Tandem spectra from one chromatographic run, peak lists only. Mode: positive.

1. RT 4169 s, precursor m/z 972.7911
339.3743 <22%>
625.5743 <45%>
626.5967 <100%>
627.6060 <91%>
649.5498 <24%>
650.5704 <51%>
651.6798 <69%>
954.9030 <26%>
955.8462 <93%>

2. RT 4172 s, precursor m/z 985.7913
435.2000 <9%>
436.3527 <20%>
437.2607 <31%>
507.4736 <11%>
639.1566 <10%>
657.4915 <24%>
677.8053 <7%>
703.4745 <15%>
705.5001 <22%>
729.5171 <13%>
731.3258 <12%>
733.5660 <9%>
741.7166 <9%>
757.4973 <14%>
775.6158 <20%>
784.9419 <8%>
803.6515 <12%>
885.2911 <13%>
897.1093 <14%>
899.1096 <9%>
925.4629 <53%>
939.1348 <14%>
940.0034 <11%>
940.8816 <11%>
948.8799 <17%>
950.0549 <7%>
967.0535 <100%>
967.9269 <61%>

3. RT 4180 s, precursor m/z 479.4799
387.3946 <3%>
405.4722 <17%>
406.4645 <7%>
407.3931 <6%>
425.4491 <100%>
426.4728 <30%>

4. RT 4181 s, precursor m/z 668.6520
229.0962 <3%>
257.1986 <3%>
283.2173 <5%>
295.3332 <7%>
311.2798 <21%>
395.4654 <19%>
482.5814 <3%>
585.8630 <5%>
592.7861 <5%>
626.5623 <5%>
633.6310 <4%>
650.6949 <84%>
651.6519 <15%>
652.5731 <4%>
668.6481 <100%>

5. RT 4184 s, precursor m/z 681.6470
311.3212 <7%>
325.3004 <4%>
341.3610 <16%>
399.3827 <4%>
431.3652 <3%>
441.0447 <6%>
495.2406 <4%>
499.5401 <3%>
517.5270 <3%>
530.5903 <3%>
561.8171 <7%>
564.8597 <3%>
569.4078 <3%>
583.5389 <7%>
593.6909 <3%>
607.5486 <4%>
620.0485 <5%>
621.5301 <7%>
622.4346 <7%>
623.3800 <3%>
625.4598 <22%>
626.4850 <4%>
635.5864 <4%>
636.6054 <5%>
637.5264 <3%>
663.5729 <39%>
664.5768 <34%>
681.6473 <100%>

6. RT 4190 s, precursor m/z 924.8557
597.5898 <9%>
599.5286 <4%>
621.4982 <100%>
622.5217 <31%>
645.5145 <6%>
669.5379 <54%>
670.4832 <17%>

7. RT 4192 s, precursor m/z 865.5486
340.0817 <20%>
375.3999 <3%>
389.3753 <4%>
473.5581 <59%>
491.4743 <100%>
848.5640 <11%>

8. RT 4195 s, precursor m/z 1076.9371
264.2119 <7%>
267.2930 <8%>
411.3744 <13%>
429.3405 <28%>
457.3927 <4%>
602.6530 <8%>
618.6564 <5%>
620.6926 <5%>
630.6490 <100%>
631.6059 <3%>
632.7513 <11%>
648.7047 <30%>
1017.8162 <7%>
1059.1542 <8%>

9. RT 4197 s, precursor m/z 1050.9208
239.1900 <11%>
265.3069 <18%>
479.5571 <15%>
602.7067 <11%>
603.6923 <11%>
604.5549 <13%>
621.5063 <13%>
622.7063 <23%>
631.8732 <15%>
650.8465 <24%>
728.4641 <10%>
745.4501 <10%>
870.1071 <32%>
870.9349 <93%>
873.0043 <12%>
888.0604 <10%>
888.8619 <70%>
891.0421 <11%>
935.2948 <11%>
975.8853 <11%>
976.7253 <15%>
980.3269 <11%>
990.8749 <31%>
991.8185 <100%>
993.1407 <24%>
1006.7167 <18%>
1033.0831 <94%>
1033.9194 <56%>

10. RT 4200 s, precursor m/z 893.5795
340.2416 <14%>
348.2509 <28%>
350.1133 <22%>
382.3064 <15%>
441.4896 <13%>
463.3811 <20%>
478.2934 <15%>
479.6673 <29%>
593.6155 <34%>
597.6122 <19%>
604.5304 <31%>
608.9712 <14%>
611.3920 <20%>
625.4723 <13%>
655.3794 <21%>
711.7201 <16%>
741.8060 <16%>
809.0461 <28%>
819.8127 <49%>
822.0925 <15%>
822.8940 <20%>
833.5652 <29%>
834.6006 <15%>
837.9629 <33%>
856.9225 <38%>
868.1500 <24%>
875.0905 <89%>
875.9171 <100%>

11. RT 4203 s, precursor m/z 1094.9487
265.2531 <6%>
597.4787 <6%>
611.8470 <6%>
647.9712 <7%>
668.9131 <8%>
679.5701 <11%>
680.7193 <11%>
681.6202 <8%>
695.0231 <10%>
709.6589 <9%>
737.7496 <7%>
836.8754 <7%>
893.0687 <11%>
911.7489 <7%>
961.6935 <8%>
963.0095 <11%>
964.9918 <7%>
995.0742 <11%>
1032.0142 <19%>
1033.1389 <10%>
1034.5059 <15%>
1035.7335 <8%>
1037.4370 <9%>
1049.2190 <8%>
1050.8361 <17%>
1060.1863 <25%>
1076.4288 <14%>
1077.1792 <100%>

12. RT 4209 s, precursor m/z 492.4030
155.1157 <5%>
195.1666 <11%>
239.1777 <10%>
394.4161 <20%>
401.1982 <21%>
435.4223 <18%>
448.7248 <12%>
456.4126 <15%>
473.4426 <56%>
474.5122 <100%>
475.3898 <35%>
477.1026 <11%>

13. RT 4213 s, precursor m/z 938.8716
204.2509 <14%>
313.3560 <12%>
461.3494 <17%>
565.7133 <21%>
629.6604 <28%>
631.6281 <15%>
655.5653 <18%>
678.5240 <16%>
681.3232 <23%>
682.4603 <19%>
686.7583 <22%>
733.9447 <14%>
813.8243 <21%>
815.1063 <18%>
849.9833 <17%>
856.3545 <59%>
876.7645 <14%>
880.3066 <28%>
881.1237 <26%>
894.2167 <15%>
896.1692 <15%>
900.8223 <20%>
911.0177 <28%>
911.6783 <23%>
919.9231 <100%>
920.8712 <49%>
922.0428 <20%>
936.4872 <12%>

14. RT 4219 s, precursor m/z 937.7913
239.9371 <20%>
411.4085 <19%>
414.8249 <62%>
447.1341 <13%>
455.6908 <12%>
470.5176 <20%>
629.8527 <17%>
684.3822 <13%>
685.3736 <70%>
686.2366 <42%>
726.8546 <17%>
805.6573 <29%>
811.7802 <35%>
826.6710 <20%>
902.3927 <32%>
904.1995 <24%>
906.9733 <24%>
909.7772 <16%>
919.8225 <100%>
920.6971 <31%>
921.3065 <36%>
929.2880 <18%>

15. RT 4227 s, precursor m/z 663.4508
383.1393 <12%>
439.2023 <53%>
495.2643 <100%>
551.3273 <13%>

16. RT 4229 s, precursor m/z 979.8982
351.1945 <4%>
647.5978 <20%>
648.5873 <5%>
649.7069 <45%>
650.5939 <100%>
651.5411 <69%>
652.6424 <6%>
672.3419 <6%>
673.6632 <18%>
674.6194 <33%>
675.6192 <37%>
676.5624 <9%>
693.6199 <17%>
694.5885 <59%>
695.6393 <48%>
697.5786 <30%>
698.5956 <4%>
921.9735 <8%>
961.0735 <6%>
962.1638 <15%>

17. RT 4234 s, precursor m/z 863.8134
217.1627 <27%>
565.3884 <46%>
581.1384 <51%>
607.7509 <68%>
656.5135 <48%>
669.6300 <44%>
729.5463 <69%>
789.7728 <95%>
804.0973 <48%>
806.0460 <82%>
807.5476 <69%>
833.1271 <27%>
835.0524 <100%>
845.2677 <56%>

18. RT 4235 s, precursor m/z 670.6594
213.2188 <6%>
214.1508 <6%>
227.1709 <19%>
228.1360 <20%>
229.2358 <10%>
241.1576 <4%>
242.1839 <7%>
256.3069 <9%>
283.2643 <3%>
284.3332 <3%>
385.3023 <8%>
451.6657 <4%>
452.5540 <23%>
453.4392 <11%>
466.4656 <10%>
479.5702 <17%>
480.5232 <82%>
481.5313 <100%>
482.3720 <4%>
495.6028 <21%>
573.4412 <8%>
625.4598 <6%>
652.7883 <34%>
653.7191 <22%>

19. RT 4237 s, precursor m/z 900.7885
287.2398 <4%>
288.2090 <3%>
577.5787 <30%>
578.5958 <100%>
579.5884 <94%>
599.5840 <4%>
600.5775 <12%>
601.5621 <12%>
626.5876 <13%>
627.5648 <17%>
865.8224 <5%>
883.0165 <14%>
883.8036 <99%>

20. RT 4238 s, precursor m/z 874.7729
287.2639 <7%>
288.2940 <8%>
314.2222 <3%>
551.5261 <28%>
552.4839 <87%>
553.4949 <86%>
575.4815 <19%>
599.6564 <4%>
600.5558 <22%>
601.5911 <32%>
603.7076 <12%>
839.7714 <5%>
856.8721 <8%>
857.7606 <100%>
858.3765 <6%>

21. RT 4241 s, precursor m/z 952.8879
625.5316 <4%>
627.6161 <3%>
649.5342 <100%>
669.5084 <59%>
935.8406 <3%>

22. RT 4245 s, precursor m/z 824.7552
523.6017 <19%>
524.5846 <30%>
525.6285 <21%>
549.5886 <17%>
550.5545 <60%>
551.5549 <100%>
552.5459 <49%>
553.5613 <54%>
554.6049 <5%>
578.6345 <15%>
579.5625 <19%>
644.7596 <12%>
662.7762 <4%>
806.8185 <12%>
807.8059 <30%>

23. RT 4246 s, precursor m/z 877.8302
551.5801 <11%>
573.5947 <55%>
574.6057 <16%>
577.5967 <6%>
578.5768 <7%>
579.6655 <5%>
580.6489 <5%>
599.4861 <4%>
603.6080 <6%>
604.7090 <5%>
605.5778 <4%>
621.5077 <100%>
622.5552 <32%>
860.8251 <15%>

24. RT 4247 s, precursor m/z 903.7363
327.2294 <1%>
577.5767 <2%>
599.5394 <24%>
600.6033 <4%>
619.5682 <2%>
621.4935 <18%>
622.5439 <4%>
647.4897 <16%>
648.5021 <4%>
649.6091 <1%>
903.7321 <100%>

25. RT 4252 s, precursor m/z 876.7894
552.5154 <7%>
553.5328 <6%>
575.5374 <14%>
576.5793 <60%>
577.5605 <76%>
578.5496 <52%>
579.5659 <56%>
601.5057 <14%>
602.5593 <56%>
603.5588 <69%>
604.5402 <12%>
605.5598 <13%>
621.6289 <3%>
841.7828 <11%>
858.7189 <4%>
859.7991 <100%>

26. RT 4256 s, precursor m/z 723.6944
184.0430 <8%>
361.3437 <17%>
364.1871 <100%>
364.9751 <6%>
386.2642 <7%>
441.2626 <9%>
479.7314 <6%>
551.4978 <5%>
577.6760 <6%>
578.9657 <7%>
581.5734 <5%>
599.5645 <55%>
600.6011 <21%>
603.5312 <6%>
612.7112 <6%>
623.5083 <6%>
625.5952 <58%>
626.5717 <14%>
663.4697 <11%>
676.4447 <5%>
679.5529 <17%>
680.5867 <5%>
681.5304 <82%>
692.4025 <7%>
695.6162 <6%>
705.6766 <24%>
706.6110 <96%>
707.6213 <19%>

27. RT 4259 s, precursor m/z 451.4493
361.3581 <3%>
377.2988 <19%>
379.4248 <6%>
397.3940 <100%>
433.3824 <9%>

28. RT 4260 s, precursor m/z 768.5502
232.2183 <21%>
341.2618 <13%>
441.2880 <17%>
572.5355 <9%>
586.6002 <62%>
588.8033 <100%>
590.7041 <26%>
604.5765 <8%>
605.7313 <31%>
606.7466 <25%>
627.6537 <7%>
670.6890 <38%>
697.6443 <22%>
702.7538 <19%>
709.4113 <20%>
711.0170 <12%>
725.5013 <19%>
737.6897 <36%>
739.6899 <28%>
750.0111 <49%>
750.8932 <40%>
751.6761 <29%>

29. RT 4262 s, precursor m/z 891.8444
202.0951 <1%>
327.0792 <1%>
336.3268 <1%>
339.7502 <1%>
439.4516 <2%>
525.4071 <2%>
536.5557 <3%>
565.5447 <2%>
575.6147 <1%>
587.6472 <4%>
591.7266 <1%>
597.7842 <2%>
607.5087 <2%>
621.6177 <12%>
635.6753 <8%>
639.3610 <3%>
650.7490 <1%>
725.5148 <1%>
747.5477 <1%>
753.9460 <3%>
805.5321 <1%>
821.8380 <3%>
833.4897 <6%>
849.5093 <2%>
854.3336 <2%>
872.8842 <3%>
891.8549 <100%>

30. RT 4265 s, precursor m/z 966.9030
372.3234 <13%>
415.1932 <31%>
497.5628 <24%>
507.8534 <24%>
557.7469 <16%>
565.4080 <13%>
578.4264 <18%>
635.7280 <12%>
683.6686 <12%>
684.5762 <22%>
685.3488 <22%>
686.5818 <28%>
709.4851 <58%>
710.6125 <72%>
764.0715 <13%>
805.6710 <18%>
816.5193 <14%>
836.8401 <22%>
864.0382 <25%>
885.7849 <13%>
905.9135 <21%>
907.0912 <47%>
922.0082 <15%>
939.1080 <19%>
948.0261 <100%>
949.0295 <80%>
949.8291 <51%>
951.7351 <17%>

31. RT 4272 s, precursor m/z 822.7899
116.9188 <45%>
123.1102 <42%>
160.1676 <35%>
184.0727 <100%>
241.8759 <33%>
268.9437 <39%>
340.8713 <35%>
357.4317 <34%>
424.6581 <40%>
549.4858 <55%>
551.5003 <60%>
656.5930 <38%>
804.8119 <43%>

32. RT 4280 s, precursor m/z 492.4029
127.1198 <25%>
162.0528 <25%>
336.1571 <33%>
346.3285 <17%>
403.8760 <100%>
420.4228 <24%>
433.9349 <46%>
437.1366 <78%>
456.0818 <19%>
464.4871 <31%>
473.4874 <38%>
474.5304 <21%>
475.1492 <34%>
484.7048 <100%>
490.2237 <33%>

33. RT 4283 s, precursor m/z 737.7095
184.0728 <100%>
185.0764 <33%>
186.0770 <27%>

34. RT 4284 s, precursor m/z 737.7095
183.9759 <31%>
185.0662 <8%>
186.1211 <5%>
283.3119 <3%>
296.3156 <4%>
325.2061 <5%>
421.3547 <3%>
425.8127 <5%>
577.3479 <4%>
580.4069 <3%>
583.4418 <3%>
615.4406 <4%>
631.7084 <3%>
633.4490 <4%>
639.4921 <6%>
640.9924 <5%>
663.1556 <5%>
674.6724 <5%>
677.5273 <11%>
680.6273 <4%>
695.1764 <7%>
701.8276 <4%>
702.6880 <12%>
703.6763 <7%>
719.5409 <34%>
720.6311 <38%>
721.5991 <4%>
737.6986 <100%>

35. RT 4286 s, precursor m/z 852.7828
551.7040 <23%>
552.6696 <63%>
553.5970 <62%>
577.7152 <25%>
578.6832 <92%>
579.5891 <100%>
835.8361 <19%>

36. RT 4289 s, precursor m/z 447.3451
99.0747 <12%>
141.1080 <64%>
148.9470 <5%>
289.1886 <100%>
307.2245 <27%>
429.4040 <10%>

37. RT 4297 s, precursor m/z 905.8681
313.2960 <5%>
327.2531 <5%>
341.3091 <4%>
423.4594 <3%>
465.4671 <3%>
537.4998 <6%>
576.5479 <3%>
579.6284 <16%>
580.7265 <7%>
601.6599 <71%>
602.6033 <27%>
603.7626 <23%>
604.6213 <40%>
605.5941 <49%>
606.6328 <37%>
607.7826 <13%>
608.6279 <8%>
621.5315 <100%>
622.6351 <20%>
627.5914 <5%>
630.9750 <3%>
649.6200 <76%>
650.5681 <17%>
888.2357 <9%>
888.8826 <24%>

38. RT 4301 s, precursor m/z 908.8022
597.4578 <5%>
598.6857 <5%>
599.6044 <16%>
600.5975 <12%>
601.6993 <22%>
602.6241 <9%>
603.8362 <11%>
604.8445 <10%>
623.5615 <37%>
624.5869 <40%>
625.5551 <88%>
626.5299 <100%>
627.6588 <32%>
628.5955 <16%>
630.5930 <4%>
651.5965 <27%>
652.5842 <28%>
654.7439 <4%>
882.1285 <5%>
890.7448 <4%>

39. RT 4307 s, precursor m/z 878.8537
367.4181 <4%>
395.3903 <4%>
437.4532 <11%>
451.4677 <9%>
465.5018 <10%>
521.5466 <7%>
523.1505 <4%>
551.4825 <8%>
552.4506 <7%>
553.5323 <8%>
576.4507 <36%>
577.5157 <31%>
578.6337 <40%>
579.6048 <73%>
580.6368 <32%>
581.6487 <47%>
594.0280 <4%>
603.5555 <12%>
604.6462 <29%>
605.6191 <44%>
606.7496 <6%>
607.5734 <9%>
743.7947 <4%>
812.3456 <4%>
843.7560 <4%>
860.7778 <17%>
861.8354 <43%>
878.8621 <100%>

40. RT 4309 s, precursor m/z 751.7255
283.2489 <11%>
332.9857 <23%>
361.3114 <32%>
364.3052 <81%>
392.2889 <100%>
413.6795 <16%>
459.3047 <27%>
468.1958 <19%>
481.2910 <26%>
499.0714 <19%>
508.5874 <34%>
628.5606 <29%>
652.7195 <21%>
692.6945 <80%>
694.5708 <12%>
715.8507 <24%>
725.7322 <25%>
732.6570 <25%>
733.7028 <51%>
734.4669 <21%>

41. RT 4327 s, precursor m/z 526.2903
179.1549 <19%>
265.0266 <22%>
338.0404 <58%>
358.0642 <12%>
384.2981 <23%>
385.3263 <5%>
443.5352 <30%>
454.4800 <12%>
470.1345 <17%>
482.0199 <100%>
484.7061 <44%>
508.3718 <34%>
509.2492 <28%>

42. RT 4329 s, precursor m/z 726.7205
283.2475 <40%>
284.2328 <48%>
285.3339 <13%>
298.2772 <16%>
311.3633 <37%>
312.3011 <54%>
313.3572 <25%>
339.3456 <23%>
340.4210 <28%>
341.3387 <19%>
364.2815 <14%>
396.4491 <14%>
423.4641 <17%>
424.4540 <41%>
425.4268 <25%>
438.4916 <18%>
439.5008 <13%>
452.4696 <73%>
453.5021 <73%>
466.4790 <22%>
467.4685 <21%>
479.5338 <20%>
480.5162 <66%>
481.5102 <100%>
508.5272 <16%>
509.5332 <21%>
708.7465 <13%>
709.5378 <25%>

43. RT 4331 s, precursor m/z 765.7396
341.2054 <35%>
378.1950 <62%>
583.8162 <100%>
586.8834 <57%>
587.5938 <78%>
595.8176 <49%>
604.7386 <93%>
667.6052 <61%>
723.5710 <24%>
740.0177 <82%>
740.8875 <71%>
746.7439 <61%>
747.6436 <42%>

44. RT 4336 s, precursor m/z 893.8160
312.1931 <21%>
337.3210 <26%>
423.4774 <11%>
430.9310 <42%>
438.9326 <50%>
451.2827 <11%>
479.5733 <60%>
481.7029 <22%>
509.3936 <14%>
529.5084 <36%>
565.6783 <16%>
566.5959 <100%>
570.4666 <12%>
589.5438 <29%>
610.4808 <10%>
638.6853 <31%>
683.8643 <9%>
691.7537 <28%>
711.7777 <35%>
810.7272 <26%>
836.0310 <28%>
836.8878 <33%>
838.6354 <14%>
861.8619 <16%>
866.0579 <13%>
876.9635 <68%>
880.0177 <12%>
886.9817 <26%>

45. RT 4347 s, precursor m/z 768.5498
167.9998 <7%>
309.3179 <12%>
380.4434 <15%>
418.4222 <14%>
506.4631 <10%>
562.8427 <18%>
575.4000 <21%>
587.7566 <10%>
588.7281 <33%>
606.8503 <31%>
627.3488 <43%>
630.5740 <23%>
640.7257 <18%>
680.0696 <17%>
709.5623 <13%>
725.6837 <14%>
750.7784 <100%>

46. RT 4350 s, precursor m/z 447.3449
99.0732 <8%>
141.1017 <59%>
289.1642 <100%>
307.2438 <22%>
429.4215 <8%>

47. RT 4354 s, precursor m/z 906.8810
423.4331 <34%>
437.4399 <27%>
451.5106 <37%>
453.4702 <5%>
465.4696 <46%>
479.5370 <39%>
493.5334 <40%>
507.5303 <50%>
521.5133 <91%>
522.3362 <5%>
535.6031 <8%>
549.6035 <26%>
567.0293 <5%>
577.5828 <9%>
579.7080 <16%>
591.5276 <5%>
604.6125 <15%>
605.6073 <50%>
606.6163 <16%>
607.6848 <41%>
622.7596 <6%>
632.7479 <8%>
633.6495 <9%>
819.6384 <7%>
846.6016 <7%>
888.8159 <33%>
889.8932 <82%>
906.8905 <100%>

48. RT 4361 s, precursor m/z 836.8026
119.1180 <3%>
124.9978 <3%>
131.1509 <3%>
150.8457 <3%>
166.2036 <3%>
184.0728 <100%>
185.0769 <10%>
199.1273 <4%>
215.0384 <3%>
275.1312 <4%>
312.7852 <4%>
490.9923 <3%>
617.8863 <4%>
637.3215 <3%>
641.5996 <4%>
771.9332 <5%>
796.0948 <3%>

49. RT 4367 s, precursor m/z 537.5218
141.0935 <3%>
281.1422 <24%>
282.0677 <8%>
299.2227 <4%>
307.1613 <4%>
345.3421 <4%>
465.4662 <7%>
477.2524 <5%>
504.1345 <19%>
520.0793 <100%>

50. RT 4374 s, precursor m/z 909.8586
362.4347 <12%>
411.2775 <13%>
445.7045 <24%>
472.4257 <11%>
479.7338 <16%>
486.5446 <10%>
527.4834 <33%>
578.8035 <10%>
579.6600 <40%>
580.4753 <13%>
581.5606 <34%>
606.8213 <39%>
607.6176 <51%>
608.6041 <100%>
609.6918 <75%>
610.6399 <60%>
635.6835 <81%>
636.5942 <15%>
649.7222 <21%>
651.5513 <16%>
782.2042 <12%>
831.4722 <12%>
850.0532 <11%>
877.6224 <25%>
879.6302 <12%>
891.8416 <45%>
892.9979 <96%>
894.0734 <16%>

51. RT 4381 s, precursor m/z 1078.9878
308.3593 <9%>
485.3148 <7%>
507.4904 <7%>
653.4259 <6%>
680.8453 <7%>
711.6130 <4%>
749.6688 <4%>
763.5797 <5%>
768.7291 <7%>
876.9580 <4%>
883.9558 <4%>
935.1045 <7%>
947.1888 <6%>
976.9460 <7%>
1019.1726 <14%>
1019.8298 <14%>
1021.3915 <4%>
1022.5421 <28%>
1025.2814 <4%>
1033.9550 <7%>
1036.2625 <13%>
1042.3435 <14%>
1043.5310 <3%>
1048.2119 <9%>
1049.3369 <8%>
1051.3738 <5%>
1061.1082 <100%>
1062.1244 <11%>

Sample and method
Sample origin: Mus musculus
Mass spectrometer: LTQ Orbitrap Velos
Preparation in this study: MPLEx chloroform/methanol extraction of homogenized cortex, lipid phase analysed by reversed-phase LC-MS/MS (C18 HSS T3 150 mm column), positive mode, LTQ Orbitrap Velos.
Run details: material: brain cortex; time: 2 days; strain: C57BL/6J; treatment: wild-type West Nile virus; method: LC-MS/MS lipidomics, positive mode, C18 150 mm; extract: MPLEx chloroform/methanol, lipid phase
Title: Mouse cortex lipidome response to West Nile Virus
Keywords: omics, lipidomics, WNV
